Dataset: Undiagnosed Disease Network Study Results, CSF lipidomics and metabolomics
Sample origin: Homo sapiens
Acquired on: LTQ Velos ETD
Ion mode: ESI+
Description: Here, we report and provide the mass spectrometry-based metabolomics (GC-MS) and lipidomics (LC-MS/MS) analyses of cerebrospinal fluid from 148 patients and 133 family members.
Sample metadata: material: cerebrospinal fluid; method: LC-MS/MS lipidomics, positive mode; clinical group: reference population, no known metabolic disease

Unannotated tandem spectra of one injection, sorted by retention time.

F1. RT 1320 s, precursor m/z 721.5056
ProductMz:
465.443,636.484,661.521,663.260,665.397,675.033,685.311,702.657,703.506,704.600
INTENSITY:
273,354,679,365,281,999,300,292,886,469

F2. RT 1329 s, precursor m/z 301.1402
ProductMz:
163.176,241.065,242.033,244.789,255.258,256.225,283.211,284.202
INTENSITY:
36,55,36,41,50,44,999,545

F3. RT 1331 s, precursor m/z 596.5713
ProductMz:
384.211,411.301,467.262,522.756,523.466,536.413,537.667,538.461,578.539,579.508
INTENSITY:
153,275,973,560,953,193,167,213,169,999

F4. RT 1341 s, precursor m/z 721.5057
ProductMz:
465.384,591.487,636.459,661.389,663.434,665.516,702.898,703.636,704.491,721.495
INTENSITY:
33,29,111,90,99,38,45,163,38,999

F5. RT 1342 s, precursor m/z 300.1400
ProductMz:
111.104,168.059,215.186,225.096,226.239,241.111,254.098,254.900,282.249,283.272
INTENSITY:
49,71,82,45,67,56,67,44,592,999

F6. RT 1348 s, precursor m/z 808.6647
ProductMz:
146.983,184.073,185.077,186.077,236.206,262.253,264.270,625.573,749.567,790.464
INTENSITY:
73,999,280,208,66,102,70,422,174,396

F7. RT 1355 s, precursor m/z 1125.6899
ProductMz:
843.464,899.556,955.506,1011.569,1065.846,1067.653,1107.757
INTENSITY:
42,298,892,999,31,318,48

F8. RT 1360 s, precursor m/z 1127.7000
ProductMz:
900.512,901.655,956.682,957.676,1012.842,1013.681,1067.651,1069.004,1069.893,1109.878
INTENSITY:
232,382,693,719,443,999,177,294,373,243

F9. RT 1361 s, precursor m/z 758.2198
ProductMz:
147.066,149.045,221.084,225.043,281.051,299.061,341.018,355.070,359.028,415.036
INTENSITY:
187,513,459,249,999,565,702,428,441,539

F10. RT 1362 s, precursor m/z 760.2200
ProductMz:
149.045,221.084,281.051,282.052,299.061,341.018,342.018,343.016,355.070,417.034
INTENSITY:
768,606,999,420,583,541,342,350,348,339

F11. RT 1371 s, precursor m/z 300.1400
ProductMz:
109.066,185.189,236.260,240.040,241.091,250.228,253.178,255.317,282.288,283.262
INTENSITY:
67,54,45,120,61,46,42,59,777,999

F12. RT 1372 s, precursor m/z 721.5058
ProductMz:
591.392,605.291,636.377,661.411,663.426,685.452,702.652,703.608,704.616,712.728
INTENSITY:
304,294,587,395,788,443,362,999,514,263

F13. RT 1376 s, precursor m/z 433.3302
ProductMz:
99.095,127.119,141.128,148.987,275.083,289.108,293.161,307.194,415.279,416.329
INTENSITY:
164,623,720,198,999,895,274,159,182,165

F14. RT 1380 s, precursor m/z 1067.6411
ProductMz:
787.328,843.393,899.454,955.517,1011.581
INTENSITY:
130,743,996,999,214

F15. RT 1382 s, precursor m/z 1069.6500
ProductMz:
788.335,789.337,844.400,845.400,899.456,900.459,901.462,956.524,957.524,1013.584
INTENSITY:
96,115,338,689,64,406,853,291,999,191

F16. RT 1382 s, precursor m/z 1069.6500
ProductMz:
956.767,957.624,1013.046,1013.650,1014.771
INTENSITY:
71,193,365,999,36

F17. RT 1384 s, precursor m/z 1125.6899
ProductMz:
772.477,1011.498,1025.438,1066.266,1067.655,1069.107,1075.861,1088.875,1089.674,1107.707
INTENSITY:
117,99,106,104,999,82,86,121,146,165

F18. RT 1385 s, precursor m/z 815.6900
ProductMz:
184.064,185.080,186.096,796.668,797.770,798.762
INTENSITY:
999,286,93,95,321,47

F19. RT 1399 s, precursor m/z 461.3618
ProductMz:
85.104,99.108,141.127,149.011,155.131,289.134,303.104,307.287,321.221,443.335
INTENSITY:
376,436,821,102,679,999,879,362,326,102

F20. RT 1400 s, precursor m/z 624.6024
ProductMz:
214.260,314.327,564.420,566.524,568.422,588.562,596.918,606.604,607.301,615.953
INTENSITY:
265,652,392,791,388,461,248,999,608,821

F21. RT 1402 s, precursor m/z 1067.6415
ProductMz:
843.392,899.455,955.517,1011.580
INTENSITY:
35,216,999,133

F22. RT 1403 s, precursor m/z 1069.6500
ProductMz:
845.397,900.459,901.462,956.523,957.523,1013.588
INTENSITY:
37,86,209,254,999,124

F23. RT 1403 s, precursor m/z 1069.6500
ProductMz:
956.603,957.562,1012.992,1013.641,1014.509
INTENSITY:
37,138,286,999,32

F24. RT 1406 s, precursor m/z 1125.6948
ProductMz:
376.359,636.631,771.536,772.482,1067.606,1074.996,1089.611,1090.620,1107.370,1108.159
INTENSITY:
167,201,356,561,999,234,226,218,673,174

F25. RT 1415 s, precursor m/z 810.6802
ProductMz:
133.086,184.073,198.089,247.207,264.268,627.592,667.773,751.591,789.271,792.587
INTENSITY:
172,314,999,95,96,165,67,104,68,101

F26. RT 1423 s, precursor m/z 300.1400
ProductMz:
113.126,137.117,240.013,244.284,254.197,258.157,264.312,272.018,282.312,283.248
INTENSITY:
88,102,282,104,92,101,92,90,870,999

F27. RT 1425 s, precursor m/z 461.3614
ProductMz:
83.108,99.093,141.109,149.030,155.181,289.127,303.125,307.188,321.193,443.370
INTENSITY:
75,442,792,117,629,999,828,337,309,95

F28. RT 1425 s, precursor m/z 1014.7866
ProductMz:
120.966,254.247,282.279,374.206,375.210,402.238,491.252,492.255,662.557,760.529
INTENSITY:
999,179,488,654,290,194,198,219,234,308

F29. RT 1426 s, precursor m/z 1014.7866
ProductMz:
282.237,310.315,374.243,635.583,731.555,732.521,733.559,759.535,760.578,761.547
INTENSITY:
999,408,121,84,115,324,225,229,740,261

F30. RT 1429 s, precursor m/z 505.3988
ProductMz:
252.892,307.793,389.278,407.378,447.267,469.513,487.564,488.464,496.733,497.463
INTENSITY:
347,130,129,139,331,150,999,229,274,509

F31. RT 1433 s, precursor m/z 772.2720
ProductMz:
147.065,149.045,207.032,221.084,225.043,239.095,281.051,295.103,299.061,355.070
INTENSITY:
140,403,201,999,509,252,390,233,216,106

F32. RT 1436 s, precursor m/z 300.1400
ProductMz:
162.116,182.145,212.185,238.119,240.044,254.296,258.238,282.264,283.238,298.016
INTENSITY:
120,123,374,127,157,208,119,706,999,130

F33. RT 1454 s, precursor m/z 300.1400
ProductMz:
139.091,198.170,227.117,240.092,241.001,254.195,259.265,260.185,282.332,283.136
INTENSITY:
84,73,82,419,359,116,346,79,417,999

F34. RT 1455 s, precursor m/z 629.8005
ProductMz:
310.312,311.283,329.311,377.237,393.251,395.181,611.562
INTENSITY:
999,66,177,219,32,94,55

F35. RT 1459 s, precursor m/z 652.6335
ProductMz:
329.346,353.332,408.352,496.458,592.386,594.519,616.562,635.258,635.954,652.626
INTENSITY:
22,26,22,25,29,64,29,330,28,999

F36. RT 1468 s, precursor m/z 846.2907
ProductMz:
147.066,149.045,207.032,221.084,225.043,239.095,281.051,295.103,299.061,355.069
INTENSITY:
144,380,213,999,509,250,380,226,203,93

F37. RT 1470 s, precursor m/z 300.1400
ProductMz:
136.902,168.055,178.218,213.100,242.100,247.182,254.235,257.014,283.243,300.143
INTENSITY:
20,36,30,24,42,17,27,18,143,999

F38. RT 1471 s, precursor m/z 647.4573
ProductMz:
147.117,189.164,347.177,385.229,403.240,441.292,442.295,591.397,592.399,647.459
INTENSITY:
9,9,43,14,14,122,26,34,10,999

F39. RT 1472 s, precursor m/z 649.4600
ProductMz:
347.177,348.181,386.233,404.244,441.292,442.296,443.299,592.401,593.404,649.465
INTENSITY:
50,52,20,18,89,197,55,61,28,999

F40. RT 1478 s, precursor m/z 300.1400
ProductMz:
141.102,165.933,182.049,200.044,201.143,242.297,258.255,282.312,283.224,300.139
INTENSITY:
18,18,22,17,21,24,20,105,182,999

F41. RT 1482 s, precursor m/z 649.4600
ProductMz:
348.191,385.230,386.225,441.333,442.311,443.281,592.397,593.414
INTENSITY:
41,47,91,437,999,381,312,222

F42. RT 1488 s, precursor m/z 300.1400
ProductMz:
157.014,169.126,185.121,203.235,212.198,240.164,265.054,272.144,282.259,283.189
INTENSITY:
87,50,105,57,53,334,58,83,458,999

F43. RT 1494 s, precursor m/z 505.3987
ProductMz:
253.055,269.039,387.127,447.224,459.317,487.442,488.392,496.685,497.356,505.396
INTENSITY:
284,113,93,183,115,497,260,342,86,999

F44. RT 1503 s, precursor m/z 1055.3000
ProductMz:
281.015,282.039,355.056,356.030,429.042,430.024,503.071,504.070,710.629,1038.295
INTENSITY:
326,201,999,564,481,286,349,376,168,243

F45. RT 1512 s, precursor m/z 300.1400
ProductMz:
148.043,155.169,170.108,171.143,241.090,245.258,254.201,257.045,282.224,283.202
INTENSITY:
176,140,267,147,165,404,251,149,993,999

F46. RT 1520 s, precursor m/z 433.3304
ProductMz:
85.105,99.094,127.089,141.078,149.007,275.095,289.095,293.119,307.157,415.308
INTENSITY:
481,217,712,806,227,999,982,269,284,172

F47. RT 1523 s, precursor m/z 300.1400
ProductMz:
171.044,209.163,214.090,240.078,243.155,245.102,257.771,267.001,282.268,283.216
INTENSITY:
66,110,131,168,89,74,99,68,453,999

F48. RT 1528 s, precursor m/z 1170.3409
ProductMz:
215.794,315.148,436.406,709.247,716.360,819.410,1064.787,1082.370,1106.052,1152.792
INTENSITY:
597,554,663,621,656,697,628,597,567,999

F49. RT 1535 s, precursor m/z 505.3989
ProductMz:
253.005,269.098,421.044,445.545,447.183,459.190,487.335,488.333,497.204,505.395
INTENSITY:
299,101,133,131,246,102,642,250,371,999

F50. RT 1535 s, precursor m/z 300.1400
ProductMz:
168.110,187.925,212.871,243.296,256.158,258.218,272.042,282.322,283.244,290.934
INTENSITY:
53,61,66,70,72,155,62,399,999,61

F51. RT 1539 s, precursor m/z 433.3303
ProductMz:
85.113,99.124,127.127,141.134,148.998,275.078,289.149,293.185,307.292,416.287
INTENSITY:
447,188,779,824,243,999,922,320,247,170

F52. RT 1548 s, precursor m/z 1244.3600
ProductMz:
532.593,1001.779,1111.792,1152.947,1185.290,1186.180,1198.916,1209.047,1226.028,1227.039
INTENSITY:
51,112,121,87,138,81,65,77,999,776

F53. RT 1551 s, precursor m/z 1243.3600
ProductMz:
1025.743,1111.023,1206.918,1207.913,1213.030,1224.984,1225.992
INTENSITY:
32,57,40,64,35,999,949

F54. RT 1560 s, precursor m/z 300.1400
ProductMz:
132.093,211.977,218.145,240.107,241.218,242.160,254.235,258.003,282.233,283.251
INTENSITY:
111,160,118,408,94,151,595,290,999,910

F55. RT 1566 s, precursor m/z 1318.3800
ProductMz:
1130.149,1145.423,1230.344,1257.037,1258.797,1268.988,1270.285,1300.095,1301.260,1310.072
INTENSITY:
109,333,246,143,157,389,112,999,142,795

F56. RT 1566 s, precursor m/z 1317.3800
ProductMz:
1101.854,1110.668,1131.471,1186.075,1240.363,1258.203,1259.055,1288.062,1298.728,1299.988
INTENSITY:
102,231,103,110,155,278,185,140,999,621

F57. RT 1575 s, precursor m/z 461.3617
ProductMz:
99.090,113.103,141.107,148.986,155.089,289.093,303.111,307.194,321.206,443.358
INTENSITY:
434,67,805,94,655,999,870,380,356,67

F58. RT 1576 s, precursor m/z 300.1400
ProductMz:
155.126,177.195,183.220,189.182,241.160,245.083,269.015,282.199,283.095,283.849
INTENSITY:
112,100,220,169,163,101,93,999,581,105

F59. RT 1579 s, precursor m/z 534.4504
ProductMz:
186.179,449.051,474.085,476.200,493.210,516.480,517.327,525.262,526.098,534.453
INTENSITY:
59,53,56,75,46,185,209,64,59,999

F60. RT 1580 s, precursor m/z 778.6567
ProductMz:
507.466,521.406,535.456,731.613,743.568,760.795,761.628,762.868
INTENSITY:
82,41,49,51,999,196,350,35
